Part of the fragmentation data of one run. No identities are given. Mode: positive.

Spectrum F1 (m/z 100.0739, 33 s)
Dominant: [100.0735]
Minor: [98.9798]
Trace: [99.9859]

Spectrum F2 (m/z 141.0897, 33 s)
Dominant: [97.0625 141.0902]
Minor: [99.0409]
Trace: [85.0521 95.0848 96.9716 97.0423 98.0669 99.0832 105.0674 109.0276 111.0753 115.0747 116.0406 117.0268 117.9376 122.9127 123.0208 124.0328 125.9603 126.9687]

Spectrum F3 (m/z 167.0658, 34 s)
Dominant: [120.0800]
Major: [167.0672]
Trace: [107.0472 120.0187 121.0832 123.0354 131.0717 138.0253 144.0503 148.0351 149.0583 150.0627 156.9879 157.1554]

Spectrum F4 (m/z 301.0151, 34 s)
Dominant: [221.0573]
Major: [186.0906]
Minor: [185.0815 222.0599 223.0574 301.0117]
Trace: [122.0539 130.9995 140.0665 151.0380 166.0839 167.0654 170.0738 204.0295 211.1071 219.0390 225.0464 247.0577 249.1631 284.1102 299.1301 299.1711]

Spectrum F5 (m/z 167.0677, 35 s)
Dominant: [167.0678]
Major: [120.0790]
Minor: [121.0790]
Trace: [81.0651 84.9607 97.0546 121.1007 121.9533 122.0575 125.0511 125.9833 130.0664 131.0663 131.0819 132.9819 143.9813 147.0496 149.0577 162.9469]

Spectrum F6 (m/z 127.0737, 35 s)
Dominant: [127.0740]
Minor: [85.0262 109.0616]
Trace: [81.0288 83.0466 84.9565 85.0614 125.0842]

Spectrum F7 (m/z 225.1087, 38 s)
Dominant: [225.1098]
Minor: [206.0782]
Trace: [81.0739 97.0392 103.0207 112.0682 122.0594 132.9517 136.9324 137.0077 165.0536 166.0783 176.0385 184.0301 194.0160 195.0113 197.0527 198.0835 205.0755 209.0467 215.0675 222.1182]

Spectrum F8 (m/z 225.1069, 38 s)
Dominant: [225.1097]
Minor: [133.0648 167.0692 181.1463 209.1501]
Trace: [99.0338 111.0071 112.0919 146.0581 150.0936 163.0403 164.0665 165.0471 178.0368 178.0694 189.0135 191.0636 195.0324 203.0181 203.0531 209.0788 223.1095]

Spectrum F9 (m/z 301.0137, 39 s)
Dominant: [221.0594]
Major: [186.0891]
Minor: [185.0796 222.0636 223.0539]
Trace: [153.0577 157.0557 167.0663 168.0504 169.0677 184.0739 187.0927 204.0462 205.0366 219.0376 221.0240 251.0860 299.0741 299.1458 299.1740]

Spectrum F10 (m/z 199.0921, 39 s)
Dominant: [199.0933]
Minor: [137.0743 139.0748 163.0667]
Trace: [95.0482 97.0618 117.0351 123.0398 127.0802 128.9351 129.1014 137.0237 140.0754 143.0846 145.0464 153.0682 169.0837 177.0515 181.0800 181.1239 183.0971 191.0765]

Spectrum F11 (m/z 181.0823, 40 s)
Dominant: [181.0863]
Minor: [109.0645 112.9588 138.0756 158.0514]
Trace: [97.0627 109.0514 113.1061 123.0431 135.0808 136.0694 137.0508 145.0803 162.0497 163.0250 173.0389]

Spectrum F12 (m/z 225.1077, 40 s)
Dominant: [225.1102]
Minor: [122.0933 168.0793 180.0391 181.1364 203.0563 206.0875]
Trace: [95.0476 109.0619 119.0718 122.0262 124.0815 138.0934 149.0499 155.1021 165.0967 183.1098 186.0842 189.0903 191.1113 202.9975 223.0490]

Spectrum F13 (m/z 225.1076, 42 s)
Dominant: [225.1107]
Major: [181.1446]
Minor: [206.0775 209.0794]
Trace: [103.0503 114.0965 119.0803 122.0922 123.0419 127.0726 136.9314 149.0948 150.9966 181.0786 182.0833 195.9715 196.0921 200.0358 207.0785 207.1394 208.0025 208.0562]

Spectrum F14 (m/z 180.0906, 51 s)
Dominant: [171.0837]
Major: [180.0893]
Minor: [162.0783]
Trace: [97.9876 104.0538 109.0484 118.0437 121.0621 123.0476 125.0902 129.1012 135.0533 141.0377 142.0633 143.1106 144.0607 145.0617 150.0593 156.9782 162.0553 165.0453 170.1717]

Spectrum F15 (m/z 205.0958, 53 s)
Dominant: [188.0698]
Major: [146.0576]
Minor: [144.0870 170.0564 189.0737]
Trace: [81.0674 97.0257 108.0220 118.0617 124.0520 125.0570 125.0928 141.1264 147.0525 151.0766 160.0944 169.0892 171.1062 176.0757 186.1059 199.1270 205.0992]

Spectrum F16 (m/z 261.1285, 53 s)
Dominant: [261.1292]
Major: [180.0914]
Minor: [171.0826]
Trace: [81.0303 84.0772 107.0855 114.0835 125.0949 128.9853 135.0566 143.1080 162.0816 167.0543 183.0825 184.0797 185.0359 199.0628 207.1267 217.0712 243.0292 243.1361 253.0688]

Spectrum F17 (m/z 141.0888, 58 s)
Dominant: [97.0623]
Major: [141.0886]
Minor: [81.0719 118.0476 123.0740]
Trace: [95.0808 97.1003 98.0586 100.0299 108.0327 109.0387 113.0949 114.0632 117.0344 120.9552 121.0482 125.0246 125.0925 126.0430 128.0049 133.0492]

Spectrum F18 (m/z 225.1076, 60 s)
Dominant: [225.1108]
Minor: [114.0904 118.0438 146.1035 163.0738 176.0187]
Trace: [108.0311 137.0540 137.0963 151.0789 167.0689 178.0961 181.0502 189.0102 197.0619 197.0859 206.1149 209.0675 209.1531]

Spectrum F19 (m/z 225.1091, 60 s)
Dominant: [225.1114]
Minor: [139.0053 208.0731]
Trace: [98.0333 98.0684 99.0439 101.0586 109.0641 113.9524 114.0921 135.0429 136.0304 156.9366 159.9661 163.1267 174.0049 181.0441 187.0974 189.1246 207.0947 207.1322 209.0775]

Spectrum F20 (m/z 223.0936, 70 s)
Dominant: [223.0921]
Trace: [119.0871 128.9831 149.0967 151.0390 161.0590 164.0708 165.0858 166.1185 168.1065 172.1111 178.0824 180.0556 180.1101 181.0462 195.0781 198.9564 200.0338 207.1017 207.1375 210.0842 213.0554]

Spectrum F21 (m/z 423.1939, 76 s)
Dominant: [223.0927]
Major: [225.1093]
Minor: [291.0850]
Trace: [154.9396 195.0901 201.1068 208.1048 219.0765 221.0767 221.1000 224.0954 225.8391 226.1156 227.1047 235.0343 253.1021 257.0740 265.1360 288.1883 298.0705 306.0428 323.1134]

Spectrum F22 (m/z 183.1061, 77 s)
Dominant: [165.0881]
Major: [99.0420 125.0589 155.1054]
Minor: [95.0835 119.0827 123.0771 137.0947 141.9539 159.9687 167.1041]
Trace: [89.9370 93.0667 97.0608 98.0580 123.0407 126.0595 127.0689 131.9703 133.0307 141.0840 149.0970]

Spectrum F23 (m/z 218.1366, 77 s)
Dominant: [183.1019]
Minor: [123.0802 165.0900 184.1035 201.1153]
Trace: [98.0565 111.0764 117.0593 137.0923 141.0880 147.0780 154.1322 155.1038 161.0294 167.0241 167.1010 177.0343 180.0900 199.0950 213.0673]

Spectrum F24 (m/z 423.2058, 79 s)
Dominant: [223.0939 225.1093]
Minor: [224.0972]
Trace: [123.0383 139.0334 145.0173 165.0477 220.9886 226.1108 232.1496 241.1041 253.1062 256.1344 259.0864 263.0975 269.0770 291.0856 292.0896 315.0355 345.1076 373.1429 421.1664]

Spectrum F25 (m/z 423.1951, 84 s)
Dominant: [223.0929]
Major: [225.1096]
Minor: [224.0983]
Trace: [139.0390 173.0802 221.0803 225.0465 265.0092 265.1495 266.0660 291.0835 344.1181 365.1615 368.1861]

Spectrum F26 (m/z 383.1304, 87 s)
Dominant: [223.0944 383.1278]
Minor: [183.0983 221.0790 225.1032]
Trace: [128.0616 153.0275 167.0711 184.1033 202.1075 205.0168 224.0962 241.1355 245.0931 251.0836 260.0197 284.1286 285.0698 300.0519 307.0978 338.9614 381.1548]

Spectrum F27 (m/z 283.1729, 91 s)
Dominant: [133.0844]
Major: [89.0565 177.1122 223.0887]
Minor: [90.0599 99.0772 136.9890 185.0393 195.1209 200.0888 207.1131 210.9962 221.0989 222.0540 225.0725 234.0558 239.0643 245.0883 252.1344 256.0340 265.1427 275.0839]

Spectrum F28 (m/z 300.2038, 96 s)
Dominant: [283.1746]
Major: [133.0840 137.0608]
Minor: [89.0596 94.0373 177.1127 239.1346 281.1399 284.1603 285.1766]
Trace: [95.0466 134.0853 159.0768 167.0631 195.0934 220.0626 221.0524 227.0775 245.0494 253.0695 253.0940 264.1548]

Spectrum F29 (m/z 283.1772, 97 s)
Dominant: [89.0572]
Major: [133.0887 225.1081]
Minor: [90.0721 101.0198 103.0454 130.0575 131.0703 134.0830 137.1355 155.0348 169.0496 177.1079 179.0453 183.1003 196.1233 199.9184 209.0742 213.1305 258.0679 265.1472 270.0436]

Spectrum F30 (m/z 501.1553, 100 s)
Dominant: [501.1601]
Minor: [137.0585 231.0141 298.1359 483.3083]
Trace: [128.0038 139.0409 185.0454 210.0765 215.0782 217.0198 235.0939 239.0693 255.1261 269.1398 285.1095 297.1293 299.1429 359.0470 408.6513 448.3375 499.1516]

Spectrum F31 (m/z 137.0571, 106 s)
Dominant: [137.0578]
Trace: [95.0434 119.0486]

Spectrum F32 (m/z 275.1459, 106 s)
Dominant: [275.1441]
Trace: [87.0417 107.0501 133.0640 137.0245 138.1000 154.0724 167.0726 175.1098 176.0997 181.0913 184.1112 202.0118 234.1339 240.1405 256.1416 267.0706]

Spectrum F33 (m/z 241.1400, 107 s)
Dominant: [241.1408]
Minor: [123.0790]
Trace: [85.0247 93.0763 98.9752 123.1195 141.0985 147.0768 155.0329 155.9984 165.0918 177.1233 178.0243 181.0463 181.0784 189.1002 195.1063 205.0749 205.9929 223.1041 223.1284 225.1503]

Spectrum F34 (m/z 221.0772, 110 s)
Dominant: [221.0789]
Trace: [87.0349 115.0837 128.1466 138.0634 139.0727 146.0929 159.0594 163.0694 168.0622 199.0037 211.0062 219.0823]

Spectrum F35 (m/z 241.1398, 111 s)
Dominant: [241.1396]
Minor: [91.0508]
Trace: [85.0665 99.0426 109.1042 113.0580 131.0470 141.0169 143.1030 145.0193 149.0970 151.0756 153.0924 158.9933 183.0670 197.1255 198.0703 199.0898 204.0522 207.1442 218.0376 222.0689]

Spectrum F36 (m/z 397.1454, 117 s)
Dominant: [397.1428]
Minor: [167.0725 184.0750 209.0803]
Trace: [98.9768 155.0350 161.0086 166.0605 213.0853 234.0882 239.1243 247.0969 265.1797 268.0807 282.1813 331.1130 336.2209 338.1689 364.1324 381.1464 395.1234 395.2325]

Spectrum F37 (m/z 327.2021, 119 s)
Dominant: [133.0842 327.1979]
Major: [89.0568 177.1117 268.0701]
Minor: [178.1164 233.1253 260.0691 280.1670 281.1686 309.1030 311.1595 325.1212 325.1661]
Trace: [87.0418 185.0778 200.0375 215.1411 221.0986 223.0567 279.0641 283.0728]

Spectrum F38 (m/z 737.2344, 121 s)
Dominant: [498.1487]
Minor: [185.0788 499.1507 517.1230]
Trace: [133.0420 153.0477 259.0574 261.1740 262.1616 268.0638 269.7145 306.0735 340.0882 342.1026 351.1020 385.0991 406.0879 483.1470 498.7007 501.1709 502.1657 516.7065]

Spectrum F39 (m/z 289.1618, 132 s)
Dominant: [289.1616]
Minor: [171.0244]
Trace: [95.0872 109.0612 110.0582 115.0553 116.1099 125.0726 139.0379 151.0681 163.1142 178.0749 191.0044 192.1053 197.0571 199.1089 204.0352 235.0461 235.0881 237.1461 256.1638 271.1268]

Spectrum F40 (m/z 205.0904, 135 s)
Dominant: [205.0918]
Minor: [161.0632]
Trace: [85.0612 105.0681 119.0777 123.0776 139.0495 141.0916 147.0786 160.1087 163.1038 165.0778 170.0756 175.1060 182.0510 182.9133 183.0782 185.0793 187.0932 187.1725 189.0455 189.1243]

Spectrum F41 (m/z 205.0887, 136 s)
Dominant: [205.0890]
Minor: [149.0959]
Trace: [91.0518 121.0932 126.0424 127.0677 132.9776 139.0528 141.0930 145.1034 159.0989 160.9597 169.1159 177.1186 179.1135 183.0736 185.0728 187.0725 187.0952 189.0450 193.0730]

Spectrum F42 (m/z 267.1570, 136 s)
Dominant: [267.1565]
Minor: [95.0824 171.0830 209.1114 249.1412]
Trace: [107.0433 123.0405 136.0777 145.0921 167.0961 180.9565 184.0726 207.1065 208.0501 213.1284 221.0607 228.1153 229.0573 230.0584 235.0962 248.0659 265.1390]

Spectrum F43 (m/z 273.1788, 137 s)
Dominant: [273.1824]
Minor: [159.0743 255.1710]
Trace: [86.0569 99.0406 111.0588 160.0587 165.0865 169.0161 170.0715 184.0532 191.9680 204.1044 209.1479 218.0676 237.1116 237.1596 238.1494 239.1287 252.1264 253.0094 253.0314]

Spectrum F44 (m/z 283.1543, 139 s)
Dominant: [283.1517]
Trace: [85.0610 99.0301 117.0692 125.0554 128.0656 138.0990 151.0400 165.0865 172.0621 173.1589 177.0848 190.1325 191.1024 195.0981 216.1219 247.1279 251.0880 265.1477 266.1433 267.2087 281.1334]

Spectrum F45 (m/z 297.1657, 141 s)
Dominant: [297.1672]
Minor: [245.1189]
Trace: [99.0801 127.1204 131.0453 135.0792 137.0562 143.1053 144.0564 147.0452 149.0587 167.1387 173.1373 194.0549 203.0653 243.1679 250.0733 263.1295 265.0703 278.1062 284.0757 295.1515]

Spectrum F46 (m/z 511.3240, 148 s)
Dominant: [267.1552]
Minor: [265.1386 268.1583]
Trace: [156.0102 181.0502 285.0146]

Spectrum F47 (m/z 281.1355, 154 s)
Dominant: [281.1365]
Minor: [139.0332]
Trace: [109.0574 111.0411 121.0385 125.0689 135.0787 151.0784 159.0903 159.1331 166.0868 192.0684 212.0744 219.1188 219.1547 225.1009 238.1233 243.1020 251.1262 263.1339 265.0815 279.1561]

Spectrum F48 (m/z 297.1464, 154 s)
Dominant: [211.0756]
Major: [237.0921 279.1388]
Minor: [99.0770 121.0558 131.0494 133.0636 155.0703 175.1201 181.0496 220.0995 223.0756 225.0877 241.0867 242.0928 248.7699 267.0939 277.1305 280.1478 295.1068 295.1519]
Trace: [168.0440]

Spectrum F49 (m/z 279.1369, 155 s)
Dominant: [279.1357]
Major: [211.0761 267.0891]
Minor: [199.0712 225.0884 237.0894 258.0797]
Trace: [109.1026 116.0575 126.1059 145.0943 156.0604 160.1242 177.0561 186.0578 193.1205 207.0647 226.0974 249.0798 263.1805 267.1386 277.1850]

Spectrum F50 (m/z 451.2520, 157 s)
Dominant: [451.2518]
Minor: [155.0673 209.0788 227.0908]
Trace: [127.0372 167.0670 174.0255 181.0489 196.0755 221.1160 225.0738 226.9913 251.1261 260.0794 265.1364 271.1281 286.1920 291.1134 318.1930 400.2070 432.2685 449.2137]

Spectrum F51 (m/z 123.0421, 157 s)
Dominant: [79.0518 123.0426]
Minor: [105.0304]
Trace: [98.9327 115.9401]

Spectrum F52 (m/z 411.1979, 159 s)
Dominant: [411.2001]
Minor: [409.2137]
Trace: [117.0697 129.0964 133.0828 146.0933 169.0830 174.0679 199.0923 233.0453 237.0911 247.1368 249.1475 281.1448 283.0723 289.0808 292.1228 313.1314 323.1929 345.2421 401.2194 409.1263]

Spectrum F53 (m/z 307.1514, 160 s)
Dominant: [307.1489]
Minor: [305.1375]
Trace: [122.0655 125.0968 131.0825 138.0259 139.0508 149.0705 152.0549 159.1136 161.0917 179.1187 187.1196 206.1198 209.0794 244.1352 249.1015 251.1235 255.1726 264.0536 268.1193 278.1539]

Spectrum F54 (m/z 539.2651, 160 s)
Dominant: [539.2651]
Major: [181.0492 281.1333 283.1505 297.1711 537.2898]
Minor: [123.0407 137.0598 143.0996 175.0747 225.0726 267.1578 279.1086 279.1273 279.1575 282.1432 293.1354 295.1577 343.0980 357.1204 373.2360 481.2627]

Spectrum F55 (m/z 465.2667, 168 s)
Dominant: [465.2672]
Minor: [151.0387]
Trace: [115.0355 123.0407 123.1152 166.9429 169.0476 181.0512 184.0774 267.1192 267.1549 283.1211 285.1138 295.0807 299.1483 312.0732 313.0887 317.1304 332.6936 373.1986 445.2995 463.2516]

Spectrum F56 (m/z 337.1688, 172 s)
Dominant: [337.1661]
Minor: [335.1398]
Trace: [89.0576 95.0486 109.0608 116.0571 144.0763 151.0404 163.0265 166.0909 171.1010 177.1098 196.0849 233.0692 245.1184 251.0843 253.1483 277.0949 279.1559 290.1733 293.1476 315.1561]

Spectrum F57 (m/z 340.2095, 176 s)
Dominant: [89.0575 133.0843]
Major: [102.0655 155.0957 177.1124]
Minor: [124.0775 146.0973 149.0944 164.1018 167.0663 183.1059 199.1196 209.0520 260.0834 321.1364 323.1779]
Trace: [123.0785 129.0863 177.0490 233.0758 323.1352 338.1332]

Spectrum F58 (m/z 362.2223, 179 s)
Dominant: [89.0573 133.0842]
Major: [124.0794 177.1120]
Minor: [80.0521 102.0660 146.0925 155.0979 199.1245 221.1353]
Trace: [87.0407 90.0605 111.0705 134.0876 168.1049 175.0931 265.1644 309.1991 327.2103 362.2216]

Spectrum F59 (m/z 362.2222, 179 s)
Dominant: [89.0578 133.0838]
Major: [177.1110]
Minor: [80.0517 102.0644 124.0792 146.0932 155.0970 199.1260 221.1378]
Trace: [87.0424 111.0700 131.0691 134.0890 141.0963 142.0892 181.1271 223.1504 265.1636 309.2034 343.2132 362.2182]

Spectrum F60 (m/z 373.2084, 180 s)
Dominant: [89.0566 133.0824 144.0758 166.0927]
Major: [135.1176 177.1119 188.1028 211.1695]
Minor: [80.0519 109.0986 121.0987 131.0693 175.0952 175.1468 193.1640 205.1311 210.1114 219.0631 317.1498 353.1320 357.1512 373.2123]
